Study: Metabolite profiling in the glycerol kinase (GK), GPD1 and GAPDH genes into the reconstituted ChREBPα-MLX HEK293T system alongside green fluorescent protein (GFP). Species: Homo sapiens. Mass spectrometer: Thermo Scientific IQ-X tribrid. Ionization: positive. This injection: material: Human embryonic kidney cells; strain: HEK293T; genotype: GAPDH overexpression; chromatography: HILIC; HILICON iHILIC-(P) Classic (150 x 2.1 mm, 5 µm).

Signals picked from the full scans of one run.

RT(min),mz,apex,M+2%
15.08,418.857,2.6e5,-
15.08,330.878,2.5e5,-
15.08,440.839,2.3e5,-
15.08,436.842,1.8e5,-
15.08,690.724,1.7e5,-
15.08,668.742,1.5e5,-
15.08,268.903,1.5e5,-
15.08,502.839,1.4e5,-
15.08,480.858,1.0e5,-
15.08,670.805,1.0e5,-
15.08,586.822,9.5e4,-
15.08,144.933,8.8e4,-
15.08,752.724,8.4e4,-
15.08,542.858,8.1e4,-
15.08,796.688,8.0e4,-
15.08,686.778,7.2e4,-
15.08,836.707,7.1e4,-
15.08,814.725,6.4e4,-
15.08,774.707,6.3e4,-
15.08,564.840,6.1e4,-
15.08,858.688,5.9e4,-
15.08,648.823,5.8e4,-
15.08,730.715,5.5e4,-
15.08,184.910,3.5e4,-
15.11,478.795,5.8e5,16
15.11,518.788,3.9e5,17
15.11,584.760,3.5e5,16
15.11,312.893,2.2e5,-
15.11,624.752,1.6e5,-
15.11,562.778,1.4e5,-
15.11,646.760,1.1e5,-
15.11,730.743,9.0e4,-
15.11,540.796,8.4e4,-
15.11,624.779,8.2e4,-
15.11,452.816,7.4e4,-
15.11,708.760,7.3e4,-
15.11,332.896,6.1e4,-
15.11,602.796,5.6e4,-
15.11,812.663,5.5e4,-
15.11,852.681,5.3e4,-
15.11,266.923,5.2e4,-
15.11,580.814,4.8e4,-
15.11,790.680,4.8e4,-
15.11,664.795,4.5e4,-
15.11,144.936,4.2e4,-
15.11,854.743,3.8e4,-
15.13,600.734,2.5e5,-
15.13,534.762,2.3e5,-
15.13,434.831,1.7e5,-
15.13,456.813,1.6e5,-
15.13,228.910,1.5e5,-
15.13,706.698,1.2e5,-
15.13,684.716,1.2e5,-
15.13,578.752,1.1e5,-
15.13,640.726,9.5e4,-
15.13,496.832,9.2e4,-
15.13,346.852,8.1e4,-
15.13,518.813,8.0e4,-
15.13,662.734,7.8e4,-
15.13,768.698,6.2e4,-
15.13,640.753,5.4e4,-
15.13,702.752,5.3e4,-
15.13,226.911,5.3e4,-
15.13,746.717,5.3e4,-
15.13,536.760,5.3e4,-
15.13,602.733,5.3e4,-
15.13,724.734,4.9e4,-
15.13,830.699,4.8e4,-
15.13,828.637,4.5e4,-
15.13,784.673,3.6e4,-
15.13,890.637,3.5e4,-
15.13,250.877,3.4e4,-
15.16,428.797,5.9e5,-
15.16,494.769,4.6e5,-
15.16,350.849,4.1e5,-
15.16,240.887,2.7e5,-
15.16,80.954,2.0e5,-
15.16,616.708,1.9e5,-
15.16,450.805,1.5e5,-
15.16,550.736,1.5e5,-
15.16,472.787,1.5e5,-
15.16,328.867,1.5e5,-
15.16,430.796,1.4e5,-
15.16,122.946,1.2e5,-
15.16,512.806,1.0e5,-
15.16,496.768,9.7e4,-
15.16,678.708,9.5e4,-
15.16,700.690,8.2e4,-
15.16,594.726,8.1e4,-
15.16,284.877,7.8e4,-
15.16,722.672,7.6e4,-
15.16,534.787,7.6e4,-
15.16,558.832,7.5e4,-
15.16,412.849,7.2e4,-
15.16,716.664,7.0e4,-
15.16,574.806,6.8e4,-
15.16,596.788,6.4e4,-
15.16,556.770,6.4e4,-
15.16,656.727,6.1e4,-
15.16,634.743,6.0e4,-
15.16,552.734,5.9e4,-
15.16,618.770,5.7e4,-
15.16,618.707,5.6e4,-
15.16,718.726,5.6e4,-
15.16,572.744,5.5e4,-
15.16,79.990,5.4e4,-
15.16,738.646,5.3e4,-
15.16,352.847,5.2e4,-
15.16,762.691,5.1e4,-
15.16,656.700,4.9e4,-
15.16,348.870,4.8e4,-
15.16,740.708,4.6e4,-
15.16,680.769,3.5e4,-
15.18,444.771,2.9e5,-
15.18,510.743,2.7e5,-
15.18,366.823,2.2e5,-
15.18,244.884,1.2e5,-
15.18,488.761,1.0e5,-
15.18,632.682,9.3e4,-
15.18,566.709,8.9e4,-
15.18,446.770,8.9e4,-
15.18,512.742,8.8e4,-
15.18,610.699,6.3e4,-
15.18,428.824,6.3e4,-
15.18,160.893,6.1e4,-
15.18,694.682,5.8e4,-
15.18,368.821,5.5e4,-
15.18,550.761,5.2e4,-
15.18,160.908,4.8e4,-
15.18,612.762,4.7e4,-
15.18,734.701,4.5e4,-
15.18,778.664,4.1e4,-
15.18,672.701,4.1e4,-
15.18,650.718,3.9e4,-
15.18,732.637,3.8e4,-
15.18,242.885,3.7e4,-
15.18,568.708,3.6e4,-
15.18,634.680,3.5e4,-
15.21,338.807,6.6e5,-
15.21,404.779,3.8e5,-
15.21,260.858,2.7e5,-
15.21,382.797,2.2e5,-
15.21,526.717,2.0e5,-
15.21,340.805,1.7e5,-
15.21,460.745,1.6e5,-
15.21,542.691,1.2e5,-
15.21,344.841,1.2e5,-
15.21,406.777,1.1e5,-
15.21,466.779,1.0e5,-
15.21,504.735,9.6e4,-
15.21,482.753,8.1e4,-
15.21,528.716,7.5e4,-
15.21,444.797,7.2e4,-
15.21,528.780,7.2e4,-
15.21,544.753,6.6e4,-
15.21,590.780,6.5e4,-
15.21,648.655,6.5e4,-
15.21,606.754,6.4e4,-
15.21,262.856,6.0e4,-
15.21,384.795,6.0e4,-
15.21,462.743,5.8e4,-
15.21,566.736,5.1e4,-
15.21,628.736,5.1e4,-
15.21,582.683,5.0e4,-
15.21,710.655,4.9e4,-
15.21,164.898,4.6e4,-
15.21,626.673,4.6e4,-
15.21,750.674,4.4e4,-
15.21,286.836,4.0e4,-
15.21,256.861,3.9e4,-
15.21,666.691,3.9e4,-
15.21,688.674,3.7e4,-
15.21,664.630,3.7e4,-
15.21,588.718,3.5e4,-
15.21,748.611,3.5e4,-
15.23,96.928,6.7e5,-
15.23,354.781,2.8e5,-
15.23,420.753,1.8e5,-
15.23,138.920,1.3e5,-
15.23,398.771,1.1e5,-
15.23,360.815,8.0e4,-
15.23,476.719,7.3e4,-
15.23,180.872,6.8e4,-
15.23,422.751,6.3e4,-
15.23,558.665,6.2e4,-
15.23,544.689,5.2e4,-
15.23,520.709,5.1e4,-
15.23,460.771,4.7e4,-
15.23,644.709,4.6e4,-
15.23,498.727,3.8e4,-
15.23,400.769,3.8e4,-
15.23,560.727,3.6e4,-
15.23,478.717,3.5e4,-
15.23,582.709,3.4e4,-
15.26,232.842,3.7e5,-
15.26,356.779,8.7e4,-
15.26,436.727,6.7e4,-
15.26,176.885,3.5e4,-
15.29,314.788,3.0e5,-
15.29,276.832,2.2e5,-
15.29,234.840,1.1e5,-
15.29,316.786,1.0e5,-
15.29,370.755,7.6e4,-
15.29,278.830,6.1e4,-
15.29,376.789,5.7e4,-
15.29,94.932,5.6e4,-
15.48,74.097,5.3e5,-
15.56,168.946,4.4e5,-
15.56,184.920,3.6e5,-
15.56,234.918,2.8e5,-
15.56,250.892,2.3e5,-
15.56,290.885,2.0e5,-
15.56,274.911,1.9e5,-
15.56,306.859,9.4e4,-
15.56,208.939,8.4e4,-
15.56,224.913,8.2e4,-
15.56,356.857,8.0e4,-
15.56,396.849,6.4e4,-
15.56,372.831,4.6e4,-
15.56,412.823,3.7e4,-
15.65,74.097,6.1e5,-
15.67,85.076,9.4e4,-
15.67,101.071,8.4e4,-
15.67,87.092,4.4e4,-
15.67,111.092,3.8e4,-
15.73,234.918,6.7e4,-
15.73,274.911,4.6e4,-
15.78,124.087,3.4e5,-
15.78,103.087,7.7e4,-
15.84,74.097,5.9e5,-
16.00,168.946,2.1e5,-
16.00,234.918,1.7e5,-
16.00,274.911,1.2e5,-
16.00,290.885,9.3e4,-
16.00,340.883,5.1e4,-
16.00,356.857,4.6e4,-
16.00,208.939,3.6e4,-
16.20,168.946,6.7e5,-
16.20,234.918,4.7e5,-
16.20,274.911,3.4e5,-
16.20,184.920,3.4e5,-
16.20,250.892,2.8e5,-
16.20,290.885,2.3e5,-
16.20,356.857,9.6e4,-
16.20,224.913,8.3e4,-
16.20,146.926,6.7e4,-
16.20,372.831,3.9e4,-
16.20,412.823,3.4e4,-
16.34,74.097,5.7e5,-
16.39,128.954,3.6e5,-
16.39,168.946,8.1e4,-
16.39,290.885,4.5e4,-
16.53,90.091,2.2e5,-
16.56,98.071,4.4e5,-
16.64,132.077,1.1e5,-
16.64,74.060,8.3e4,-
16.64,187.127,6.9e4,-
16.64,72.081,6.9e4,-
16.64,279.094,6.8e4,-
16.64,86.060,6.0e4,-
16.64,306.264,5.8e4,-
16.64,84.081,5.4e4,-
16.64,155.154,4.6e4,-
16.64,100.076,4.2e4,-
16.64,127.087,3.8e4,-
16.64,113.107,3.8e4,-
16.64,131.118,3.7e4,-
16.64,125.107,3.7e4,-
16.64,117.102,3.6e4,-
16.64,115.123,3.6e4,-
16.67,123.055,5.6e5,-
16.67,144.928,4.8e5,-
16.67,136.062,4.0e5,-
16.67,199.181,3.5e5,-
16.67,289.238,2.2e5,-
16.67,171.138,1.8e5,-
16.67,88.076,1.7e5,-
16.67,146.165,1.7e5,-
16.67,168.946,1.7e5,-
16.67,234.918,1.5e5,-
16.67,184.920,1.3e5,-
16.67,144.982,1.2e5,-
16.67,250.892,1.0e5,-
16.67,125.071,9.2e4,-
16.67,274.911,7.8e4,-
16.67,290.885,7.2e4,-
16.67,146.981,5.5e4,-
16.67,184.074,5.3e4,-
16.67,198.209,4.9e4,-
16.67,250.082,4.6e4,-
16.67,133.080,4.5e4,-
16.67,130.086,4.4e4,-
16.67,234.077,4.0e4,-
16.88,99.055,1.3e5,-
16.94,168.946,2.4e5,-
16.94,184.920,1.5e5,-
16.94,250.892,9.4e4,-
16.94,112.087,7.2e4,-
16.96,70.065,3.9e4,-
16.99,95.060,1.0e5,-
16.99,96.045,5.2e4,-
17.02,128.071,1.7e5,-
17.04,111.055,5.7e4,-
17.04,168.066,3.4e4,-
17.07,128.954,1.4e5,-
17.07,202.180,9.2e4,-
17.13,132.102,1.3e5,-
17.18,75.100,5.3e4,-
17.21,128.954,2.3e5,-
17.21,250.892,3.4e4,-
17.29,247.094,3.6e4,-
17.32,88.112,1.4e5,-
17.34,102.128,2.0e5,-
17.37,114.055,3.6e4,-
17.42,120.066,1.6e5,-
17.45,104.071,3.3e5,-
17.45,147.113,3.8e4,-
17.48,194.118,1.0e5,-
17.48,104.107,8.9e4,-
17.48,129.066,5.6e4,-
17.48,172.116,4.1e4,-
17.51,126.055,5.1e4,-
17.51,117.066,3.9e4,-
17.59,100.112,6.8e4,-
17.61,163.133,4.4e4,-
17.61,113.071,4.1e4,-
17.64,166.086,6.0e4,-
17.64,343.145,4.2e4,-
17.64,152.022,3.7e4,-
17.64,226.181,3.6e4,-
17.67,102.055,4.9e4,-
17.72,226.144,4.4e4,-
17.78,212.165,9.8e4,-
17.78,97.991,3.8e4,-
17.80,284.197,3.9e4,-
17.86,308.092,4.8e4,-
17.88,171.113,5.0e5,-
17.88,208.170,1.4e5,-
17.88,194.085,1.3e5,6
17.88,371.316,8.7e4,-
17.88,194.154,7.1e4,-
17.88,241.155,5.2e4,-
17.88,279.159,5.0e4,-
17.88,287.245,4.5e4,-
17.88,421.174,3.9e4,-
17.91,159.077,4.5e4,-
17.94,239.139,1.3e5,-
17.94,158.154,7.6e4,-
17.94,119.090,7.0e4,-
17.94,310.202,5.4e4,-
17.94,190.108,3.8e4,-
17.97,250.051,2.1e5,-
17.97,123.041,1.1e5,-
17.97,266.056,9.8e4,-
17.97,214.091,7.3e4,-
17.97,149.024,6.1e4,-
